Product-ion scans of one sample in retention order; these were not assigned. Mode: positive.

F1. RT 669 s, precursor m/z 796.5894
146.9817:999 184.0738:600 613.5288:213 782.5830:166 750.5152:109 783.5570:105 749.5200:97 184.0413:92 737.4756:86 592.5369:77 591.5417:76 626.5293:76 796.5813:74 614.5283:74

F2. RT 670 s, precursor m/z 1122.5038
782.5759:999 783.5652:332 146.9833:138 723.5062:129 850.5710:107 808.5799:86 782.4460:84 809.5959:79 724.4960:79 851.5422:71 226.9509:66 784.5643:61 146.9645:61 781.5609:52

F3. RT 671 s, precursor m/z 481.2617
481.2647:999 345.0132:59 176.0674:53 423.1883:53

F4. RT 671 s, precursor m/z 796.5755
146.9821:999 184.0717:733 749.5117:204 782.5727:168 613.5114:164 625.5208:154 600.4952:111 577.5005:107 723.5015:103 737.5047:99 737.4280:89 750.5378:89 783.5635:85 794.6583:85

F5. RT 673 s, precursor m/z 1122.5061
782.5649:999 783.5768:757 850.5422:285 851.5452:278 850.4894:235 808.5850:162 784.5750:129 852.5608:103 918.5533:98 780.5376:96 809.5912:92 498.8783:88 834.6119:85 724.4980:73

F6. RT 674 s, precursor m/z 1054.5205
782.5647:999 783.5677:575 723.5020:290 146.9803:272 724.4943:192 784.5786:188 599.4845:162 808.5791:91 600.5037:84 780.5467:74 782.2916:68 783.4340:67 270.9458:63 850.5902:61

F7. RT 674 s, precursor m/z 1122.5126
782.5694:999 783.5770:560 723.4962:179 850.5585:158 809.5838:128 808.5832:124 851.5540:122 784.5468:121 783.4569:112 599.4975:105 784.5948:89 784.4941:66 782.4023:64 362.9282:63

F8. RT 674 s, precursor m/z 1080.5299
808.5850:999 809.5896:705 749.5056:310 782.5541:227 810.5916:194 146.9816:185 625.5250:164 808.4421:113 783.5752:109 750.5171:108 807.5731:104 876.5577:90 723.5010:81 809.4892:78

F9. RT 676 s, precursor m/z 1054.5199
782.5666:999 783.5685:595 723.4987:270 146.9810:198 784.5727:191 784.5137:123 724.4980:118 850.5607:116 599.5027:98 780.5524:86 782.4020:76 808.5495:75 723.3992:67 600.4955:61

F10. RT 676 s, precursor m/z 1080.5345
808.5831:999 809.5884:566 749.5069:314 782.5576:300 810.5922:179 625.5258:170 146.9817:167 750.5198:145 626.5004:96 783.5623:93 723.5073:92 226.9482:87 834.5871:71 876.5520:71

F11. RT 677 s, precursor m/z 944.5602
808.5836:999 146.9824:476 749.5088:469 809.5829:462 625.5101:351 750.5128:182 626.5212:166 810.5732:134 603.5282:124 226.9526:92 782.5380:88 751.5227:87 749.3587:59 627.5201:53

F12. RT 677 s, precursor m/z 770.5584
184.0716:999 146.9826:992 226.9519:586 158.9666:215 770.5499:181 585.4841:162 565.5137:145 710.4882:144 600.5124:141 711.4889:139 768.5757:104 587.4765:102 185.0761:100 164.9868:96

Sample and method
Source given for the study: animalia
Acquired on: maXis
Preparation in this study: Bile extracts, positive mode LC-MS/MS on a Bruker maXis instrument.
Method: positive mode LC-MS/MS, maXis
Material: bile
Project: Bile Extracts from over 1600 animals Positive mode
